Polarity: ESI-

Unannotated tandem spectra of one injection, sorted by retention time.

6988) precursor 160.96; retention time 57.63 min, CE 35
[
(92.96,2%)
(115.88,2%)
(116.92,1%)
(124.93,56%)
(125.99,2%)
(127.08,1%)
(132.96,2%)
(134.10,3%)
(143.12,3%)
(160.92,100%)
]

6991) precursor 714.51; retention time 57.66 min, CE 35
[
(255.26,33%)
(256.18,7%)
(279.22,100%)
(280.19,15%)
(452.27,17%)
(473.45,3%)
(576.77,5%)
(644.54,4%)
(656.06,6%)
(656.76,6%)
(657.74,10%)
(667.96,8%)
(668.79,9%)
(670.91,5%)
]

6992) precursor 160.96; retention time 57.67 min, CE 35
[
(72.97,5%)
(115.21,5%)
(124.83,40%)
(125.61,6%)
(126.95,7%)
(130.86,5%)
(131.93,4%)
(142.02,4%)
(161.00,100%)
]

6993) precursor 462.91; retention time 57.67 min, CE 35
[
(162.91,3%)
(218.98,6%)
(220.92,5%)
(286.82,2%)
(394.93,4%)
(403.74,13%)
(404.76,100%)
(405.80,16%)
(415.74,2%)
(418.10,2%)
]

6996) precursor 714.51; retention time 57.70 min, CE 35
[
(255.25,31%)
(279.13,100%)
(280.29,17%)
(452.22,19%)
(476.56,3%)
(645.77,6%)
(646.87,5%)
(654.75,5%)
(656.11,4%)
(656.91,11%)
(666.40,8%)
(667.81,10%)
(668.54,5%)
(696.56,4%)
]

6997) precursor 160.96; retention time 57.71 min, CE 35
[
(73.02,5%)
(79.92,3%)
(97.43,2%)
(116.05,2%)
(116.74,4%)
(124.93,57%)
(125.95,9%)
(130.97,2%)
(133.07,5%)
(143.01,2%)
(160.98,100%)
]

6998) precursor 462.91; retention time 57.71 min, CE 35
[
(160.94,3%)
(162.94,3%)
(218.91,6%)
(220.87,6%)
(394.77,2%)
(403.79,14%)
(404.81,100%)
(405.79,17%)
(415.76,5%)
(417.04,2%)
]

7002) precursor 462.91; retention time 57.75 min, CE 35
[
(160.85,3%)
(218.93,6%)
(221.02,4%)
(394.89,3%)
(403.71,11%)
(404.81,100%)
(405.91,15%)
(415.75,3%)
]

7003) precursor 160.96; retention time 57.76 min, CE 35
[
(86.09,2%)
(88.65,3%)
(98.71,3%)
(100.86,3%)
(115.21,3%)
(115.84,4%)
(117.00,2%)
(124.93,40%)
(125.92,2%)
(126.89,7%)
(131.09,6%)
(132.14,2%)
(143.07,4%)
(160.98,100%)
]

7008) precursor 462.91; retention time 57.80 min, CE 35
[
(160.94,4%)
(162.98,5%)
(218.87,7%)
(220.88,5%)
(394.96,5%)
(402.85,3%)
(404.04,21%)
(404.81,100%)
(405.87,21%)
(417.37,3%)
(418.58,2%)
]

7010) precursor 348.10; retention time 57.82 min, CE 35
[
(207.00,94%)
(208.08,5%)
(278.85,6%)
(290.88,35%)
(291.99,2%)
(303.98,100%)
(305.11,8%)
]

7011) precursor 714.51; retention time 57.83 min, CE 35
[
(255.21,38%)
(256.13,6%)
(279.23,100%)
(280.26,15%)
(452.29,12%)
(453.33,4%)
(578.85,5%)
(644.48,4%)
(646.49,7%)
(654.78,8%)
(656.00,12%)
(656.90,7%)
(667.79,11%)
(670.95,4%)
]

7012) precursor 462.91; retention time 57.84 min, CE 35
[
(218.97,4%)
(220.95,5%)
(395.01,2%)
(403.09,3%)
(404.05,16%)
(404.84,100%)
(405.82,12%)
(416.01,3%)
(417.81,3%)
]

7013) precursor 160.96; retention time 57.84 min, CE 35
[
(58.94,1%)
(73.16,1%)
(81.08,1%)
(89.10,2%)
(103.05,2%)
(113.02,1%)
(117.04,2%)
(124.92,36%)
(125.93,3%)
(130.97,2%)
(132.90,3%)
(160.92,100%)
]

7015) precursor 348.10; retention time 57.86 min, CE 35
[
(207.01,100%)
(208.03,4%)
(278.82,6%)
(280.92,2%)
(290.83,36%)
(303.98,96%)
(305.06,7%)
]

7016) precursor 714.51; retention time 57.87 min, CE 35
[
(255.25,32%)
(256.24,5%)
(279.22,100%)
(280.28,14%)
(452.19,18%)
(453.36,5%)
(645.65,4%)
(655.75,6%)
(656.76,8%)
(657.89,10%)
(666.49,7%)
(667.68,10%)
(668.59,8%)
(693.91,4%)
]

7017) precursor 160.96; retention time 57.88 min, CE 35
[
(71.30,2%)
(73.06,2%)
(100.95,5%)
(103.09,2%)
(118.11,6%)
(124.96,49%)
(126.18,2%)
(126.95,7%)
(160.97,100%)
]

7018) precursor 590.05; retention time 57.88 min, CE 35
[
(207.02,54%)
(304.10,75%)
(305.12,13%)
(370.05,11%)
(448.91,86%)
(450.05,22%)
(462.60,9%)
(520.41,21%)
(521.86,15%)
(522.87,100%)
(531.86,57%)
(532.95,14%)
(541.98,22%)
(542.87,19%)
]

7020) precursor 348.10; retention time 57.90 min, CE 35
[
(206.95,100%)
(208.05,4%)
(278.92,6%)
(280.77,3%)
(290.86,36%)
(303.99,98%)
(304.95,6%)
]

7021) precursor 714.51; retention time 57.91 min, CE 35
[
(255.17,24%)
(279.19,100%)
(280.22,13%)
(435.33,2%)
(452.33,18%)
(576.88,4%)
(644.67,5%)
(645.78,3%)
(655.75,8%)
(656.81,9%)
(657.84,6%)
(667.78,5%)
(668.61,6%)
(669.42,4%)
]

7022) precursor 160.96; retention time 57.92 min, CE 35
[
(83.01,3%)
(88.84,4%)
(101.11,2%)
(104.95,2%)
(124.93,35%)
(126.58,2%)
(129.26,2%)
(130.96,5%)
(133.01,2%)
(143.17,1%)
(161.00,100%)
]

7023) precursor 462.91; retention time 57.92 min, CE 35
[
(160.95,3%)
(219.02,6%)
(220.97,5%)
(394.94,4%)
(402.83,3%)
(403.92,14%)
(404.87,100%)
(405.88,11%)
(415.90,2%)
(417.39,3%)
(419.95,3%)
(445.08,3%)
]

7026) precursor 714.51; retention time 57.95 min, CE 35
[
(255.27,31%)
(256.18,6%)
(279.18,100%)
(280.27,15%)
(452.20,22%)
(646.22,5%)
(655.78,6%)
(656.67,10%)
(657.85,12%)
(666.34,5%)
(667.56,8%)
(668.51,11%)
(669.36,4%)
(695.32,4%)
]

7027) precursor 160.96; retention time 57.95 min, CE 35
[
(111.22,3%)
(116.88,2%)
(124.96,64%)
(125.86,14%)
(129.11,3%)
(132.99,4%)
(142.79,2%)
(160.90,100%)
]

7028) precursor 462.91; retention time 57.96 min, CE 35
[
(160.97,3%)
(162.98,4%)
(218.90,5%)
(220.12,3%)
(220.92,7%)
(394.12,3%)
(394.87,4%)
(403.27,3%)
(404.14,25%)
(404.87,100%)
(405.87,14%)
(415.95,5%)
(417.15,2%)
(444.95,3%)
]

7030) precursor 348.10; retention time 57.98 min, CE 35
[
(207.02,100%)
(208.01,5%)
(278.81,6%)
(280.95,2%)
(290.87,37%)
(304.00,100%)
(305.05,8%)
]

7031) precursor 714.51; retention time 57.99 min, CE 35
[
(255.23,33%)
(279.26,100%)
(280.25,16%)
(452.24,21%)
(576.46,4%)
(644.80,9%)
(654.86,5%)
(655.82,10%)
(656.68,9%)
(657.75,6%)
(666.93,5%)
(667.75,5%)
(668.99,5%)
(671.03,6%)
]

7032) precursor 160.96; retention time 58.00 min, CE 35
[
(92.78,4%)
(113.01,4%)
(124.84,77%)
(126.02,9%)
(126.98,9%)
(128.97,5%)
(131.16,16%)
(160.94,100%)
]

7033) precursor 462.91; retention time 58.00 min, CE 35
[
(160.99,3%)
(218.89,5%)
(220.89,5%)
(286.97,2%)
(394.84,4%)
(402.90,4%)
(403.92,16%)
(404.81,100%)
(405.89,16%)
(415.83,2%)
(417.85,2%)
]

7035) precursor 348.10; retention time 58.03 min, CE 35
[
(206.96,97%)
(208.10,6%)
(278.90,5%)
(280.98,3%)
(290.84,37%)
(304.01,100%)
(305.00,8%)
]

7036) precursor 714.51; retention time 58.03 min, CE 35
[
(255.23,33%)
(256.31,6%)
(279.23,100%)
(280.25,14%)
(452.17,11%)
(644.60,4%)
(654.73,4%)
(656.01,6%)
(656.86,5%)
(657.91,12%)
(667.48,7%)
(668.49,7%)
(669.27,5%)
(671.30,4%)
]

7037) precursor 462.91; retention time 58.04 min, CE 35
[
(160.99,3%)
(162.96,3%)
(218.95,6%)
(220.25,2%)
(220.94,6%)
(395.00,3%)
(402.78,3%)
(404.03,16%)
(404.87,100%)
(405.90,14%)
]

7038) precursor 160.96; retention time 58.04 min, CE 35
[
(88.94,4%)
(92.84,3%)
(112.79,2%)
(115.03,3%)
(117.72,3%)
(125.00,84%)
(130.94,11%)
(160.85,100%)
]

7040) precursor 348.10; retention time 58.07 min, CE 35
[
(206.98,96%)
(208.08,4%)
(278.88,6%)
(290.82,36%)
(304.05,100%)
(305.16,6%)
]

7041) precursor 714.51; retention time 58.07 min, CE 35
[
(255.29,31%)
(256.35,4%)
(279.28,100%)
(280.26,15%)
(452.25,12%)
(453.36,6%)
(644.34,4%)
(645.72,4%)
(654.69,5%)
(655.87,8%)
(656.72,11%)
(657.84,11%)
(667.75,10%)
(670.97,5%)
]

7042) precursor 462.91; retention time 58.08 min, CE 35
[
(160.97,2%)
(162.98,2%)
(218.98,6%)
(220.92,4%)
(394.83,2%)
(403.82,13%)
(404.84,100%)
(405.81,17%)
(415.84,2%)
(445.05,2%)
]

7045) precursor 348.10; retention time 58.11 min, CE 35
[
(207.00,100%)
(208.01,4%)
(278.91,7%)
(280.86,3%)
(290.96,39%)
(304.03,100%)
(305.05,7%)
]

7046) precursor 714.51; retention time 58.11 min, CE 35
[
(255.28,36%)
(256.28,3%)
(279.20,100%)
(280.29,16%)
(452.22,11%)
(576.72,3%)
(644.53,3%)
(654.65,3%)
(655.77,7%)
(656.89,6%)
(657.94,7%)
(668.09,7%)
(668.89,3%)
(670.24,4%)
]

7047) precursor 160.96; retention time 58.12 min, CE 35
[
(58.87,1%)
(73.15,1%)
(98.90,1%)
(100.95,1%)
(112.92,2%)
(114.84,4%)
(116.05,3%)
(116.97,1%)
(124.93,49%)
(125.89,4%)
(131.22,3%)
(132.96,2%)
(133.97,1%)
(160.94,100%)
]

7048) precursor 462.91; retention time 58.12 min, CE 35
[
(160.98,4%)
(162.92,3%)
(218.84,6%)
(220.98,7%)
(394.95,3%)
(402.84,3%)
(404.08,23%)
(404.81,100%)
(405.78,15%)
(415.70,2%)
(417.10,4%)
(420.05,2%)
(445.17,2%)
(447.22,3%)
]

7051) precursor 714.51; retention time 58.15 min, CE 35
[
(255.18,25%)
(279.20,100%)
(280.27,10%)
(452.06,10%)
(644.44,4%)
(645.45,4%)
(646.63,3%)
(654.79,3%)
(655.87,6%)
(656.74,7%)
(657.92,6%)
(666.32,4%)
(667.73,6%)
(671.03,7%)
]

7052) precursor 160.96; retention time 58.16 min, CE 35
[
(85.11,2%)
(88.87,3%)
(115.10,4%)
(124.91,54%)
(126.75,4%)
(133.17,2%)
(135.03,3%)
(141.73,2%)
(161.01,100%)
]

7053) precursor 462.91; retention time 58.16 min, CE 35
[
(161.01,2%)
(162.96,2%)
(218.88,7%)
(220.92,6%)
(394.97,3%)
(402.86,6%)
(404.09,20%)
(404.81,100%)
(405.77,12%)
(420.20,3%)
(447.21,2%)
]

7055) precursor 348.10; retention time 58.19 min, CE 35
[
(207.01,100%)
(208.09,4%)
(278.78,6%)
(280.89,3%)
(290.91,40%)
(303.99,94%)
(305.08,7%)
]

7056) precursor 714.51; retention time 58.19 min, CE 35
[
(255.22,28%)
(279.25,100%)
(280.22,15%)
(452.21,14%)
(576.63,4%)
(645.09,3%)
(645.99,3%)
(647.18,3%)
(654.82,5%)
(655.84,6%)
(656.85,9%)
(657.78,6%)
(667.96,8%)
(668.86,4%)
]

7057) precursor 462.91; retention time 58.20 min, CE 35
[
(160.94,3%)
(163.02,3%)
(218.96,5%)
(220.98,6%)
(394.87,2%)
(402.90,5%)
(404.19,24%)
(404.88,100%)
(405.91,20%)
(415.93,5%)
(416.99,2%)
(417.96,2%)
]

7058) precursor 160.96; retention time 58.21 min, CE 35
[
(115.96,2%)
(124.79,42%)
(126.13,2%)
(160.96,100%)
]

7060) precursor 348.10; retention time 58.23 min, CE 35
[
(206.98,100%)
(208.08,4%)
(278.91,7%)
(280.66,3%)
(290.86,34%)
(303.99,97%)
(305.03,8%)
]

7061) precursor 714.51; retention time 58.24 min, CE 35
[
(255.24,30%)
(279.16,100%)
(280.20,16%)
(452.25,19%)
(453.33,5%)
(476.25,4%)
(644.46,4%)
(645.87,3%)
(655.84,9%)
(656.92,12%)
(657.78,6%)
(667.99,3%)
(668.90,5%)
(694.19,4%)
]

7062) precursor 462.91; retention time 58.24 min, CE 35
[
(160.98,3%)
(218.92,6%)
(220.17,3%)
(220.98,4%)
(394.87,5%)
(402.97,3%)
(403.82,11%)
(404.82,100%)
(405.88,15%)
]

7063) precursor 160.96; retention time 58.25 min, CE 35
[
(85.00,2%)
(124.93,53%)
(132.92,11%)
(160.93,100%)
]

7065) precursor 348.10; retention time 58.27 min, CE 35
[
(206.98,96%)
(208.07,4%)
(278.91,7%)
(280.98,2%)
(290.95,39%)
(304.04,100%)
(305.02,7%)
]

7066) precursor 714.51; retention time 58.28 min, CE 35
[
(255.20,24%)
(256.27,3%)
(279.17,100%)
(280.22,10%)
(452.19,14%)
(453.26,4%)
(629.66,3%)
(644.57,4%)
(654.72,4%)
(655.82,5%)
(656.79,5%)
(657.73,10%)
(667.37,3%)
(668.69,4%)
]

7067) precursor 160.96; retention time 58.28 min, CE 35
[
(68.84,3%)
(84.93,6%)
(114.70,2%)
(116.89,4%)
(124.95,65%)
(126.05,10%)
(127.00,2%)
(133.97,4%)
(160.99,100%)
]

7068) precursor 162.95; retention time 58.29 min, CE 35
[
(68.04,2%)
(106.99,1%)
(118.96,1%)
(125.06,17%)
(125.96,2%)
(126.95,25%)
(162.94,100%)
]

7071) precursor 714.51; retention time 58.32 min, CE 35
[
(255.18,27%)
(256.34,4%)
(279.19,100%)
(280.27,16%)
(452.26,12%)
(453.20,5%)
(644.77,5%)
(646.47,5%)
(655.99,4%)
(656.85,3%)
(657.73,8%)
(667.35,4%)
(668.23,5%)
(670.89,4%)
]

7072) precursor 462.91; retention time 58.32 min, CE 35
[
(160.99,3%)
(163.02,2%)
(218.97,5%)
(220.96,4%)
(395.14,2%)
(402.78,2%)
(403.91,17%)
(404.79,100%)
(405.92,15%)
(417.18,2%)
]

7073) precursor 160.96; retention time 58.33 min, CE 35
[
(93.14,2%)
(115.02,2%)
(124.87,70%)
(130.94,2%)
(132.85,3%)
(142.86,4%)
(160.92,100%)
]

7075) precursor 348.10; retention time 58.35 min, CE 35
[
(206.94,98%)
(208.03,3%)
(278.96,7%)
(280.92,2%)
(290.80,38%)
(304.03,100%)
(305.10,8%)
]

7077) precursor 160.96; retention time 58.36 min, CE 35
[
(85.11,11%)
(99.00,7%)
(116.12,14%)
(125.00,49%)
(127.04,8%)
(160.99,100%)
]

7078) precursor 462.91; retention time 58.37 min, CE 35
[
(160.83,2%)
(162.86,2%)
(218.87,7%)
(220.93,5%)
(394.92,4%)
(402.85,2%)
(403.80,13%)
(404.77,100%)
(405.86,15%)
(415.83,2%)
]

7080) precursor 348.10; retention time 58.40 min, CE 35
[
(206.98,93%)
(208.03,6%)
(278.86,7%)
(281.04,4%)
(290.83,36%)
(303.98,100%)
(304.99,7%)
]

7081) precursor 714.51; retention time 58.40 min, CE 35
[
(255.25,25%)
(256.28,4%)
(279.17,100%)
(280.25,8%)
(452.15,11%)
(576.54,3%)
(646.79,3%)
(655.84,4%)
(656.78,4%)
(658.00,5%)
(666.75,3%)
(667.83,5%)
(669.11,5%)
(670.01,2%)
]

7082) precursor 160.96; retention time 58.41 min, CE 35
[
(70.84,3%)
(86.80,2%)
(88.85,2%)
(92.70,5%)
(117.02,2%)
(124.94,53%)
(126.75,3%)
(131.07,5%)
(133.07,3%)
(161.04,100%)
]

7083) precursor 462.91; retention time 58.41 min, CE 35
[
(160.98,4%)
(162.96,2%)
(218.93,7%)
(220.93,4%)
(394.82,5%)
(404.07,20%)
(404.82,100%)
(405.88,18%)
(415.85,3%)
(417.64,2%)
(443.38,3%)
]

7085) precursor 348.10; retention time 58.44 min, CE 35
[
(206.99,100%)
(208.08,4%)
(278.83,6%)
(290.85,38%)
(304.01,97%)
(305.00,7%)
]

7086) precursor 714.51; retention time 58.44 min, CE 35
[
(255.19,29%)
(256.18,8%)
(279.25,100%)
(280.24,15%)
(452.25,19%)
(644.95,5%)
(646.92,5%)
(654.69,4%)
(655.81,7%)
(656.82,7%)
(657.80,5%)
(666.78,5%)
(667.87,3%)
(668.84,8%)
]

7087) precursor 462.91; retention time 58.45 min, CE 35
[
(160.98,3%)
(218.95,8%)
(221.00,5%)
(394.84,3%)
(403.71,16%)
(404.81,100%)
(405.84,17%)
(415.82,2%)
(447.40,2%)
]

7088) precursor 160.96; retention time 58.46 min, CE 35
[
(70.98,3%)
(89.03,5%)
(100.05,2%)
(124.82,44%)
(132.85,3%)
(133.90,3%)
(160.82,100%)
]

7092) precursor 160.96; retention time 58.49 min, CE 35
[
(81.00,2%)
(83.01,4%)
(92.91,2%)
(115.00,1%)
(116.05,4%)
(124.95,59%)
(126.03,4%)
(126.84,6%)
(129.00,4%)
(130.15,2%)
(131.05,8%)
(132.87,9%)
(134.33,2%)
(160.94,100%)
]

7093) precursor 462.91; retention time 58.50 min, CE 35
[
(160.91,3%)
(218.95,5%)
(220.91,4%)
(394.78,2%)
(395.76,2%)
(402.81,2%)
(404.08,25%)
(404.84,100%)
(405.84,17%)
(415.84,3%)
(447.39,2%)
]

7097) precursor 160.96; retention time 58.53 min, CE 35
[
(84.66,5%)
(100.90,3%)
(117.08,7%)
(124.88,91%)
(125.79,9%)
(130.82,4%)
(160.99,100%)
]

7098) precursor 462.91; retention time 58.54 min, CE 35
[
(218.95,5%)
(220.97,7%)
(394.82,3%)
(403.11,4%)
(403.87,6%)
(404.81,100%)
(405.83,17%)
(415.95,3%)
]

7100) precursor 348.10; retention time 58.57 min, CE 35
[
(206.99,98%)
(208.07,4%)
(278.85,6%)
(280.85,3%)
(290.99,35%)
(304.01,100%)
(305.01,9%)
]

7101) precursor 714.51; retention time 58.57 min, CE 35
[
(255.24,32%)
(256.13,5%)
(279.18,100%)
(280.27,18%)
(452.09,20%)
(453.06,6%)
(654.57,4%)
(655.86,6%)
(656.66,4%)
(657.73,5%)
(667.82,3%)
(668.94,4%)
(671.13,2%)
]

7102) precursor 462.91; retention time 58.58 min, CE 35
[
(160.93,3%)
(162.96,3%)
(218.82,5%)
(220.90,4%)
(394.69,3%)
(402.75,4%)
(403.95,21%)
(404.82,100%)
(405.90,14%)
(415.77,2%)
(447.27,3%)
]

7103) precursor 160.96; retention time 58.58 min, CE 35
[
(85.00,5%)
(116.14,4%)
(125.03,43%)
(126.07,5%)
(161.05,100%)
]

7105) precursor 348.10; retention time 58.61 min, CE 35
[
(206.97,97%)
(208.09,4%)
(278.89,7%)
(280.95,2%)
(290.87,36%)
(304.03,100%)
(305.05,7%)
]

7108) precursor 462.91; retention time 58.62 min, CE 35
[
(160.99,3%)
(162.98,6%)
(218.90,7%)
(220.86,6%)
(394.95,3%)
(403.16,2%)
(404.05,29%)
(404.77,100%)
(405.85,17%)
(443.71,2%)
(447.27,3%)
]

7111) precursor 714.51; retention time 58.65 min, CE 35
[
(255.26,27%)
(256.23,5%)
(279.24,100%)
(280.36,14%)
(452.24,17%)
(453.16,3%)
(644.30,3%)
(655.74,6%)
(656.66,5%)
(657.93,3%)
(666.52,3%)
(667.54,3%)
(668.60,5%)
(693.99,2%)
]

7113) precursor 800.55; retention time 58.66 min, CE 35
[
(662.54,5%)
(714.34,4%)
(730.52,8%)
(738.16,2%)
(740.33,100%)
(741.41,27%)
(752.43,5%)
(753.77,8%)
(754.82,5%)
]

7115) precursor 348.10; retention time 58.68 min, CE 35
[
(206.99,100%)
(208.07,4%)
(279.00,6%)
(280.83,3%)
(290.88,37%)
(304.01,99%)
(304.99,6%)
]

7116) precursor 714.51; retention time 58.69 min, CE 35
[
(255.16,31%)
(279.30,100%)
(280.25,19%)
(452.19,15%)
(453.26,4%)
(644.56,4%)
(645.38,3%)
(647.72,3%)
(654.60,4%)
(655.76,8%)
(656.69,4%)
(657.91,7%)
(668.49,5%)
(671.43,3%)
]

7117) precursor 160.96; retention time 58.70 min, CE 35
[
(100.82,3%)
(117.02,6%)
(125.02,70%)
(126.19,3%)
(143.09,3%)
(160.94,100%)
]

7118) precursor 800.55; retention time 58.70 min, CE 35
[
(662.40,3%)
(664.64,4%)
(730.30,7%)
(731.45,7%)
(732.47,6%)
(737.96,2%)
(740.31,100%)
(741.37,42%)
(753.00,10%)
(754.27,6%)
(755.10,3%)
(763.35,3%)
]

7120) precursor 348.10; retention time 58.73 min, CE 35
[
(207.02,89%)
(208.16,4%)
(278.95,6%)
(280.83,3%)
(290.95,34%)
(304.02,100%)
(305.07,5%)
]

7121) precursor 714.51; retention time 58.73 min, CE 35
[
(255.20,30%)
(256.23,4%)
(279.16,100%)
(280.27,16%)
(452.24,16%)
(476.26,3%)
(644.58,6%)
(654.63,6%)
(655.86,6%)
(656.94,6%)
(657.87,10%)
(666.69,4%)
(667.98,6%)
(668.85,4%)
]

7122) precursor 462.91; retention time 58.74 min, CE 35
[
(160.96,2%)
(162.87,2%)
(218.88,5%)
(220.85,5%)
(394.84,3%)
(404.03,17%)
(404.85,100%)
(405.91,16%)
(415.72,3%)
(417.05,3%)
(419.98,2%)
(445.27,2%)
(447.16,2%)
]

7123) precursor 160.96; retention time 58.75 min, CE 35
[
(88.77,4%)
(97.08,7%)
(101.02,3%)
(116.88,5%)
(124.93,48%)
(127.07,5%)
(129.61,3%)
(132.10,3%)
(132.91,2%)
(142.95,5%)
(161.09,100%)
]

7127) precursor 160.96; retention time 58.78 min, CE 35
[
(72.89,4%)
(89.84,3%)
(124.84,69%)
(125.99,3%)
(131.12,3%)
(132.95,6%)
(143.02,5%)
(160.92,100%)
]

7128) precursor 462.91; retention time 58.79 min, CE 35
[
(160.97,3%)
(162.99,3%)
(218.90,7%)
(220.92,4%)
(394.70,3%)
(402.81,3%)
(403.98,16%)
(404.84,100%)
(405.92,17%)
(416.00,2%)
(447.00,4%)
]
